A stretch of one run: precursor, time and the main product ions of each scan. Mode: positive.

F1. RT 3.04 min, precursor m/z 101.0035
88.0243  1.00
101.0034  0.98
79.0191  0.68
97.0281  0.55
89.0049  0.13
98.0317  0.12

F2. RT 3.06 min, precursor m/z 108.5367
87.0022  1.00
98.0140  0.63
95.0118  0.58
99.0112  0.54
96.0073  0.50
104.0152  0.44

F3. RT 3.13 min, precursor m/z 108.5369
95.0094  1.00
98.0154  0.72
100.0903  0.49
95.0358  0.39
105.0263  0.37
86.0047  0.35
87.0056  0.29
88.0232  0.22

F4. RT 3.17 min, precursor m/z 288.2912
288.2907  1.00
221.0607  0.10
183.1186  0.09
286.3176  0.09
280.1490  0.09
174.0031  0.08
210.9038  0.07
256.0791  0.07
139.0053  0.07
88.0764  0.06
146.0273  0.06
264.9449  0.06
277.0312  0.06
247.0778  0.06
161.1326  0.06
241.0421  0.05
246.9238  0.05
266.1644  0.05

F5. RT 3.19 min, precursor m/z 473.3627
473.3674  1.00
455.3560  0.48
187.1491  0.38
133.1029  0.34
193.1624  0.34
449.2566  0.34
147.1177  0.32
437.3509  0.31
161.1332  0.30
203.1803  0.30
204.1827  0.30
159.1167  0.29
271.2040  0.29
148.1215  0.26
149.1313  0.25
191.1772  0.25
425.3508  0.25
79.0216  0.23

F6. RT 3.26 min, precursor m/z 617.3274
617.3275  1.00
313.1537  0.63
615.3168  0.42
202.0841  0.31
325.1541  0.23
315.1716  0.16
327.1710  0.15
326.1714  0.14
613.6436  0.13
324.8929  0.12
363.9390  0.12
148.0790  0.11
314.1612  0.10
273.2206  0.10
612.0101  0.10
291.0732  0.10
557.7341  0.10
316.1683  0.09

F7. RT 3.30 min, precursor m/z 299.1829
299.1841  1.00
245.1480  0.09
297.2382  0.09
249.1501  0.08
137.0544  0.07
220.9358  0.07
153.1616  0.07
194.1721  0.07
297.1414  0.07
281.1647  0.06
276.2362  0.06
180.1002  0.06
134.9486  0.06
254.1551  0.05
104.0579  0.05
107.0494  0.05
194.0164  0.05
221.9175  0.05

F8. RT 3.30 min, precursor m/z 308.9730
248.9683  1.00
136.9761  0.60
172.9955  0.44
250.9672  0.43
233.0041  0.32
170.9554  0.27
152.9463  0.22
188.9650  0.21
287.0785  0.19
261.3218  0.16
154.9412  0.15
190.9600  0.15
292.1054  0.14
172.9503  0.14
268.1027  0.14
266.9825  0.13
121.0286  0.13
181.1267  0.13

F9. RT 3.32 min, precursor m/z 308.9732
136.9741  1.00
152.9445  0.58
248.9634  0.52
170.9534  0.44
230.9534  0.41
172.9981  0.39
151.0735  0.35
154.9841  0.31
188.9626  0.31
266.9799  0.27
248.9396  0.22
285.0767  0.20
302.2716  0.20
209.1199  0.19
232.9978  0.19
202.1291  0.19
289.7503  0.18
300.0806  0.18

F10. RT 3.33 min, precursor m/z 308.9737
248.9693  1.00
154.9869  0.34
190.9606  0.29
188.9656  0.28
136.9758  0.27
266.9813  0.22
214.9872  0.21
152.9462  0.19
307.2253  0.19
151.0802  0.18
172.9492  0.18
232.9970  0.18
230.9617  0.17
250.9654  0.15
232.9517  0.15
170.9589  0.14
248.8967  0.12
274.0952  0.11

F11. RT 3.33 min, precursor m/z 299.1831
299.1814  1.00
222.0529  0.13
121.1061  0.08
123.1180  0.07
134.0674  0.06
172.1103  0.06
239.2370  0.06
248.9755  0.06
152.9596  0.06
237.1026  0.06
246.9276  0.06
196.1029  0.06
236.9854  0.06
98.1063  0.05
195.0605  0.05
119.0943  0.05
178.9447  0.05
295.1285  0.05

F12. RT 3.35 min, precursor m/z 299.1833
299.1824  1.00
182.2022  0.09
198.0179  0.09
263.1482  0.09
198.9939  0.09
222.0196  0.09
178.0804  0.08
96.0909  0.07
177.1515  0.07
243.1185  0.07
83.0815  0.07
131.0851  0.07
232.9650  0.06
237.9703  0.06
296.0126  0.06
133.0598  0.05
294.8780  0.05
112.0615  0.05

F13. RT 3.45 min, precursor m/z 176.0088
146.0071  1.00
147.0055  0.21
125.0118  0.19
139.0854  0.10
98.9655  0.09
137.0085  0.09
116.0052  0.07
152.1297  0.06
160.0769  0.04

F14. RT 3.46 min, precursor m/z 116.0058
116.0058  1.00
93.0363  0.12

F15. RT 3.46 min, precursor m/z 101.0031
101.0038  1.00
88.0252  0.85
97.0304  0.57
95.0095  0.35
89.0022  0.08
79.0189  0.07
86.0025  0.05

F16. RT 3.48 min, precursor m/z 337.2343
337.2334  1.00
215.9850  0.36
197.9788  0.25
257.9696  0.17
196.9564  0.16
335.1820  0.13
275.9901  0.12
164.0388  0.12
256.0935  0.12
222.1176  0.11
240.0115  0.11
277.0163  0.11
79.0207  0.10
211.8579  0.10
165.0269  0.10
237.1559  0.10
284.0828  0.09
252.2356  0.09

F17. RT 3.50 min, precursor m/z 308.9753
248.9695  1.00
170.9559  0.53
154.9859  0.39
266.9831  0.35
152.9468  0.28
214.9888  0.26
250.9757  0.26
172.9523  0.23
206.9816  0.22
274.0850  0.20
230.9564  0.19
136.9740  0.17
292.0912  0.17
232.0835  0.17
172.9926  0.15
188.9650  0.14
233.0002  0.14
293.2191  0.14

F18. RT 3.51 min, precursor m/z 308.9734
136.9739  1.00
248.9680  0.81
154.9830  0.51
233.0010  0.51
266.9808  0.45
170.9566  0.45
152.9421  0.42
274.0897  0.39
285.0821  0.23
123.1197  0.20
186.0753  0.20
241.9028  0.19
250.9654  0.19
265.7432  0.19
188.9653  0.18
238.1691  0.18
217.9589  0.18
177.9025  0.17

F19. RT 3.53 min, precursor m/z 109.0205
95.0104  1.00
76.9988  0.40
87.0025  0.32
98.0769  0.30
109.0203  0.30
90.9019  0.28
98.9921  0.28
86.0071  0.25
99.0160  0.22

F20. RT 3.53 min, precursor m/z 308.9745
248.9733  1.00
136.9721  0.87
170.9567  0.54
188.9693  0.50
154.9890  0.43
274.0916  0.38
172.9955  0.37
214.9826  0.35
285.0700  0.35
152.9468  0.26
266.9821  0.26
233.0041  0.22
190.9606  0.21
172.9498  0.18
245.1471  0.18
269.0539  0.18
268.0262  0.18
275.0954  0.16

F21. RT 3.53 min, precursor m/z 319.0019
180.9864  1.00
240.9899  0.89
162.9732  0.56
198.9906  0.43
317.2047  0.22
219.0657  0.20
258.9998  0.18
317.1777  0.18
116.0103  0.17
126.1061  0.17
285.6924  0.17
181.9935  0.16
205.1653  0.15
269.0895  0.15
289.1655  0.15
306.9953  0.15
215.0303  0.15
271.0458  0.15

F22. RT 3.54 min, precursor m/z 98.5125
96.0110  1.00
87.0045  0.81
77.0003  0.21
88.0249  0.21
86.0041  0.19
79.0199  0.17
95.0305  0.15

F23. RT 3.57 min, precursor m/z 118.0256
116.0050  1.00
95.0085  0.51
98.9496  0.36
116.1156  0.27

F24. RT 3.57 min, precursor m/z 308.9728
248.9708  1.00
266.9811  0.70
188.9646  0.52
170.9563  0.50
233.0003  0.36
136.9761  0.31
274.0921  0.30
172.9554  0.27
197.0380  0.26
230.9592  0.25
251.0424  0.24
232.9548  0.23
285.0695  0.22
286.0735  0.22
214.9870  0.22
161.0943  0.21
250.9794  0.20
234.9914  0.19

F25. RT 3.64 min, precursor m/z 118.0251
118.0223  1.00
116.0051  0.30

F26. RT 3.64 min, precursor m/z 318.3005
318.2976  1.00
240.9879  0.50
162.9741  0.40
180.9809  0.28
198.9945  0.21
149.1312  0.12
245.2220  0.11
120.9862  0.11
238.9277  0.11
300.2813  0.11
316.1984  0.10
258.9888  0.09
145.1034  0.09
133.1128  0.08
170.9084  0.08
265.0691  0.08
307.1409  0.08
95.0861  0.07

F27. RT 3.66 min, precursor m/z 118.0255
116.0046  1.00
118.0239  0.20
106.9889  0.18

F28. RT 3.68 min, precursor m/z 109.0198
95.0101  1.00
98.0173  0.94
77.9981  0.91
87.0016  0.76
96.0099  0.65
86.0055  0.53

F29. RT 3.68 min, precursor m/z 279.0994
279.0993  1.00
162.9742  0.17
173.0597  0.10
185.1212  0.10
244.0065  0.09
249.0251  0.09
277.1737  0.09
184.0719  0.08
103.0750  0.08
255.1576  0.08
240.0974  0.08
205.0856  0.07
162.9997  0.07
209.1210  0.07
271.0334  0.07
123.0793  0.07
129.0701  0.06
237.9837  0.06

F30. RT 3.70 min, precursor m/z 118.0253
116.0071  1.00
107.9873  0.49
86.0074  0.25
99.9525  0.15

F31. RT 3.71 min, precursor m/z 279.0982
279.1011  1.00
211.0759  0.14
190.0946  0.14
266.1556  0.12
194.9961  0.11
222.1264  0.11
230.0646  0.11
167.1170  0.10
218.0956  0.09
123.1122  0.08
181.0571  0.07
262.1592  0.07
221.1852  0.06
119.9117  0.04
143.1190  0.04
222.0018  0.04

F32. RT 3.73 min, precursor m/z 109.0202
86.0044  1.00
96.0090  0.58
109.0200  0.45
87.0041  0.35
79.0220  0.25
97.9568  0.20
95.0052  0.14

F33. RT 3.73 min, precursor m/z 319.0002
180.9835  1.00
240.9866  0.60
198.9932  0.30
317.3115  0.25
162.9729  0.24
317.2512  0.24
247.0617  0.18
275.0660  0.17
306.3268  0.17
147.9530  0.15
273.1482  0.15
197.0100  0.15
146.0878  0.15
172.9504  0.15
242.9790  0.15
181.9896  0.13
281.2477  0.13
301.3068  0.12

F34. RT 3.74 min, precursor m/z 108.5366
86.0047  1.00
76.9999  0.76
95.0164  0.58
79.0243  0.42
84.0824  0.40
90.9460  0.38
87.0043  0.37
78.0013  0.36
107.0216  0.35
96.0093  0.32
98.0154  0.32

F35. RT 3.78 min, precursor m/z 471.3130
79.0212  1.00
184.0732  0.33
357.2793  0.31
468.3010  0.18
469.3184  0.09
471.3118  0.08
104.1070  0.07
125.0005  0.06
358.2827  0.06
413.2363  0.05
217.1934  0.04

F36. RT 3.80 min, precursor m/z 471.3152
79.0217  1.00
357.2771  0.49
468.3049  0.32
184.0766  0.22
469.3240  0.14
104.1049  0.08
411.2002  0.08
431.2464  0.07
175.1530  0.06
391.2962  0.06
159.1164  0.06
202.1312  0.05
366.2375  0.05
355.2573  0.05
471.3186  0.05
285.2387  0.05
449.2610  0.05
97.0644  0.04

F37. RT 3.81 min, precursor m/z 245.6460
211.1526  1.00
225.1315  1.00
139.0084  0.95
224.1221  0.89
187.1494  0.87
202.9535  0.84
216.1274  0.84
235.1420  0.84
177.0895  0.82
243.1520  0.82
124.0857  0.74
153.8999  0.74
150.9406  0.71
239.0570  0.71
160.0499  0.68
181.9893  0.68
162.9745  0.66
231.0894  0.66

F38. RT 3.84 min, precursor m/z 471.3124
79.0219  1.00
357.2777  0.36
469.3400  0.15
161.1327  0.13
455.3396  0.12
415.2754  0.11
184.0776  0.11
243.2038  0.11
154.9459  0.10
275.1199  0.10
134.0996  0.09
425.2354  0.09
250.1889  0.09
114.0389  0.08
359.0834  0.08
449.2560  0.08
168.1056  0.08
249.1017  0.08

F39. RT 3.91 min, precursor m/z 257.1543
234.1416  1.00
225.1319  0.41
246.1481  0.22
224.1081  0.17
209.1217  0.17
202.9674  0.15
143.0332  0.15
216.1245  0.14
144.0631  0.14
227.8056  0.14
248.1318  0.14
177.0194  0.13
187.0963  0.13
208.0560  0.12
255.1354  0.12
150.0648  0.11
240.9921  0.11
119.9652  0.11

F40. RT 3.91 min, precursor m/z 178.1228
101.0037  1.00
178.1201  0.91
119.0480  0.25
146.9996  0.18
79.0230  0.14
137.9994  0.10
146.9615  0.10
172.7854  0.09
158.9843  0.09
116.0046  0.08
134.9573  0.08
146.0069  0.08
137.9227  0.07
116.9993  0.06
126.0404  0.06

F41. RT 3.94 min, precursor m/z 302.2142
302.2124  1.00
198.2202  0.16
282.2813  0.10
256.2051  0.10
97.1001  0.08
283.2705  0.08
272.0762  0.07
253.1501  0.06
95.0839  0.06
195.0727  0.06
258.9364  0.05
79.0237  0.05
185.1326  0.05
199.2271  0.05
252.2659  0.05
300.2926  0.05
117.0517  0.04
167.0766  0.04

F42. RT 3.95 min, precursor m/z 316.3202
316.3191  1.00
149.0620  0.08
256.1263  0.07
106.0843  0.06
307.2274  0.06
86.0623  0.05
111.1216  0.05
314.3115  0.05
136.9293  0.04
162.9756  0.04
278.0197  0.04
185.1264  0.04
235.0906  0.04
200.0827  0.04
277.0763  0.04
296.2955  0.03
266.1385  0.03
305.1804  0.03

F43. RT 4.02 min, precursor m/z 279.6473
136.9324  1.00
184.0733  0.80
149.0090  0.74
125.0002  0.67
193.0485  0.67
196.1191  0.65
240.0975  0.61
246.9961  0.56
263.1722  0.55
167.1252  0.50
207.0536  0.47
125.1377  0.42
257.9882  0.42
86.0967  0.41
171.0328  0.41
277.0838  0.41
162.9433  0.39
206.0658  0.39

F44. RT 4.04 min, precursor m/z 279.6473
149.0280  1.00
184.0748  0.98
240.0983  0.90
259.0084  0.82
180.9889  0.79
163.0704  0.71
214.9462  0.56
229.8634  0.54
241.0708  0.54
238.1689  0.49
256.7597  0.49
263.2438  0.49
228.9832  0.48
234.1289  0.48
168.0414  0.43
134.9731  0.41
140.9964  0.41
195.0200  0.41

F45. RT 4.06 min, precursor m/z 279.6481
180.9558  1.00
225.1004  0.55
139.0333  0.49
154.0829  0.49
250.8358  0.47
250.1565  0.46
198.9761  0.45
267.1647  0.45
183.0545  0.42
221.1407  0.42
274.1640  0.41
191.1781  0.39
198.9973  0.39
124.9985  0.36
263.1972  0.35
128.0641  0.34
161.1316  0.32
180.9847  0.31

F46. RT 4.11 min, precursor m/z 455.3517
455.3575  1.00
437.3353  0.59
261.1833  0.51
203.1795  0.47
121.1044  0.37
189.1659  0.32
395.3427  0.26
93.0719  0.25
377.2831  0.22
186.0190  0.20
219.1737  0.20
445.8237  0.20
207.1744  0.19
315.2368  0.19
185.1332  0.18
95.0905  0.18
258.1916  0.18
193.1601  0.17

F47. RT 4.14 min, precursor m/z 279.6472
184.0724  1.00
104.1082  0.85
136.9305  0.64
154.9395  0.56
240.1004  0.52
86.0970  0.40
181.0254  0.40
81.0685  0.29
112.9890  0.27
228.9846  0.27
216.1339  0.21
270.0522  0.19
165.8348  0.18
241.1067  0.18
131.0038  0.18
216.9806  0.16
97.0577  0.16
139.0339  0.15

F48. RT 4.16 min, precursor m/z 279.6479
184.0708  1.00
240.0961  0.51
136.9354  0.46
154.9426  0.42
180.9613  0.40
228.9750  0.34
149.0209  0.33
185.0825  0.31
162.9480  0.28
104.1033  0.28
124.9982  0.28
112.9910  0.27
192.9566  0.26
216.9747  0.26
269.1160  0.22
178.0546  0.19
270.0345  0.19
81.0717  0.18

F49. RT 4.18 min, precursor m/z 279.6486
184.0737  1.00
240.1006  0.32
95.0850  0.26
167.0527  0.22
259.1432  0.22
121.1005  0.19
81.0694  0.18
244.9530  0.16
141.0479  0.15
275.3205  0.15
104.1087  0.15
178.1110  0.15
169.9301  0.13
185.0733  0.13
200.8510  0.13
263.1687  0.13
263.2342  0.13
136.9324  0.13

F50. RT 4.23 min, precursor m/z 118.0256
116.0054  1.00
79.0196  0.18
84.9737  0.17

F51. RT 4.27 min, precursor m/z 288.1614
240.0992  1.00
277.1483  0.35
184.0732  0.32
86.0977  0.29
256.0038  0.24
190.9578  0.22
125.1019  0.21
213.8904  0.21
239.1057  0.20
278.1719  0.20
211.0193  0.19
277.0612  0.19
216.9782  0.18
91.0541  0.18
124.9933  0.16
136.9277  0.16
149.0152  0.16
231.8709  0.16

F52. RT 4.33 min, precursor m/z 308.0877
285.0742  1.00
303.0851  0.73
248.9692  0.46
274.0948  0.45
286.0775  0.43
230.9619  0.43
188.9640  0.39
266.9819  0.36
295.1952  0.35
154.9808  0.32
136.9740  0.26
184.0713  0.26
267.9886  0.24
163.0129  0.24
277.1513  0.24
240.0953  0.23
306.1747  0.22
121.1088  0.20

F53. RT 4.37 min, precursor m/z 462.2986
462.2968  1.00
290.2816  0.17
446.3105  0.16
309.2970  0.12
443.3608  0.12
291.2789  0.12
85.1130  0.09
382.1028  0.08
147.1144  0.07
413.1403  0.07
109.1061  0.07
221.2098  0.07
236.9867  0.07
257.0758  0.06
390.2417  0.06
444.3223  0.06
136.9734  0.06
142.0320  0.06

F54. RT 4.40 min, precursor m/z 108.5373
87.0044  1.00
92.0024  0.29
107.0182  0.27
86.0056  0.24
95.0109  0.21
95.0310  0.16
79.0199  0.10

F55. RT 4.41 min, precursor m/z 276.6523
184.0725  1.00
244.0200  0.76
88.0732  0.70
158.0399  0.69
137.0604  0.67
256.0108  0.65
149.0280  0.63
162.9469  0.59
240.1028  0.59
244.9530  0.59
268.1244  0.59
254.0024  0.56
185.0752  0.54
263.9520  0.54
237.9869  0.52
112.9883  0.50
166.9643  0.50
253.9062  0.50

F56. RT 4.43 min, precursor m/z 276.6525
184.0766  1.00
104.1073  0.71
216.9799  0.71
180.9567  0.67
163.0151  0.59
268.1494  0.57
198.9673  0.56
237.9947  0.56
217.9955  0.49
234.9700  0.49
255.9991  0.44
166.0202  0.37
139.0311  0.36
166.9433  0.36
158.0407  0.34
228.9758  0.34
240.0671  0.33
252.9252  0.32

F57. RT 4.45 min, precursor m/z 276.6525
256.0017  1.00
97.1005  0.62
104.1091  0.62
270.9669  0.60
228.9767  0.59
162.9463  0.52
184.0746  0.50
95.0848  0.49
176.9903  0.48
181.1250  0.48
267.8788  0.41
158.0349  0.40
196.9839  0.37
216.9865  0.31
198.9708  0.29
230.9809  0.29
245.1169  0.29
273.0106  0.29

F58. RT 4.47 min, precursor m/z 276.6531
184.0717  1.00
104.1035  0.21
95.0833  0.21
137.1315  0.18
216.9757  0.18
254.1036  0.18
167.0454  0.16
240.0295  0.16
249.1666  0.16
246.9657  0.15
271.8327  0.15
139.0293  0.15
214.9404  0.15
196.9320  0.14
274.1703  0.13
223.1675  0.12
85.1018  0.12
101.0587  0.12

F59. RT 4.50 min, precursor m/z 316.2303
316.2311  1.00
212.2352  0.10
270.2230  0.06
104.1113  0.04
255.9997  0.03
137.1341  0.03
86.0973  0.02
95.0871  0.02
240.9865  0.02
306.1513  0.02
149.0564  0.02
268.1795  0.02
269.0833  0.02
314.2710  0.02
210.9798  0.02
294.1341  0.02
227.1802  0.02
277.1517  0.02

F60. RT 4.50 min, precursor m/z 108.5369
96.0074  1.00
94.0164  0.73
87.0045  0.71
95.0105  0.50
96.0910  0.27

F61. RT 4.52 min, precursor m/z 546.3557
546.3505  1.00
184.0722  0.98
544.3373  0.76
104.1053  0.24
146.9797  0.18
125.0027  0.16
339.2942  0.15
185.0748  0.14
485.2630  0.10
314.2552  0.09
544.2278  0.09
184.0262  0.08
86.0971  0.07
239.2403  0.07
207.9997  0.07
340.2927  0.07
161.1057  0.06
425.2209  0.05

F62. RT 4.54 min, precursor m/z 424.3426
424.3427  1.00
85.0287  0.26
184.0732  0.18
365.2667  0.10
373.2198  0.08
259.0398  0.06
192.1527  0.05
324.8451  0.05
336.1484  0.05
161.1308  0.05
161.1525  0.05
228.9690  0.05
123.1158  0.05
353.8332  0.05
397.0052  0.05
123.0814  0.04
353.1937  0.04
407.6513  0.04

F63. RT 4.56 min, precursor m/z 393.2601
393.2618  1.00
149.1333  0.13
391.2312  0.09
256.9918  0.06
155.0148  0.06
203.1861  0.06
254.9919  0.06
353.7059  0.06
391.2665  0.06
192.1821  0.06
344.6756  0.06
297.0325  0.06
81.0699  0.05
114.0545  0.05
276.0196  0.05
358.1979  0.05
386.0916  0.05
354.2068  0.05

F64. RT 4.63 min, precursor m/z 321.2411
321.2382  1.00
319.2312  0.28
179.1441  0.16
135.0797  0.10
184.0777  0.10
125.0037  0.09
242.9784  0.08
180.1521  0.07
105.0715  0.07
242.1097  0.07
106.0469  0.06
180.9854  0.06
263.8491  0.06
218.9926  0.06
161.0799  0.06
166.9882  0.05
202.9811  0.05
104.1078  0.05

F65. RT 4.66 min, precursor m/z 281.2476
281.2462  1.00
263.2392  0.41
81.0719  0.39
95.0844  0.36
97.1008  0.32
184.0717  0.27
172.9508  0.26
180.9824  0.26
165.1282  0.23
200.1078  0.23
109.1006  0.22
88.0375  0.22
118.9233  0.21
185.1553  0.20
83.0884  0.16
211.9649  0.16
104.1079  0.15
140.1604  0.15

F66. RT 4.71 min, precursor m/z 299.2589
172.9503  1.00
281.2482  0.94
109.1041  0.89
283.2478  0.79
135.1157  0.67
169.1246  0.67
283.8489  0.57
161.1324  0.56
160.0843  0.51
104.1071  0.50
250.9702  0.44
162.9457  0.43
118.9212  0.39
259.8200  0.39
184.0771  0.37
290.1516  0.37
247.9868  0.35
263.2423  0.35

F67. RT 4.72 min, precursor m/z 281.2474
228.9796  1.00
184.0734  0.91
153.1631  0.57
263.2468  0.55
131.0070  0.46
265.2411  0.46
97.1018  0.44
188.0425  0.43
179.1413  0.38
213.9217  0.37
136.1151  0.35
101.0638  0.34
141.0949  0.34
203.0341  0.34
88.0328  0.33
130.9765  0.33
136.9321  0.33
181.9840  0.33

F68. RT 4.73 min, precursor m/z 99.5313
96.0095  1.00
79.0237  0.46
82.9967  0.16
97.0306  0.15
91.0265  0.13
86.0065  0.12
90.9460  0.11

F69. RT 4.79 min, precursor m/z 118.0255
118.0265  1.00
107.0022  0.91
107.0210  0.85
116.0021  0.70

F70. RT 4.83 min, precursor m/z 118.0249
116.0067  1.00
112.9538  0.97
101.0248  0.83

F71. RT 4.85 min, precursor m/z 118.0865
118.0851  1.00
116.0033  0.20

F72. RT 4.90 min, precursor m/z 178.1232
178.1207  1.00
101.0031  0.40
151.1047  0.10
147.0036  0.08
78.9520  0.08
118.9859  0.07
101.0917  0.06
169.1031  0.06
117.0256  0.05
161.1079  0.05
118.9189  0.04

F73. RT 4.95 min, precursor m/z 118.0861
118.0856  1.00
79.0217  0.06

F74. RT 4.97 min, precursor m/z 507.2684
184.0742  1.00
367.2818  0.55
368.2884  0.25
104.1073  0.24
195.0004  0.23
313.2863  0.07
366.3162  0.07
125.0013  0.06
314.2801  0.05
505.2420  0.05
336.2916  0.05
490.3692  0.05
275.0326  0.05
369.2848  0.04
431.8511  0.04
103.9331  0.04

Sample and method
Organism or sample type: Mus musculus
Mass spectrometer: maXis
Preparation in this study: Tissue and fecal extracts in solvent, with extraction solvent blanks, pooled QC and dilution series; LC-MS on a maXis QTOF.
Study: CalTech murine model autism study
Keywords: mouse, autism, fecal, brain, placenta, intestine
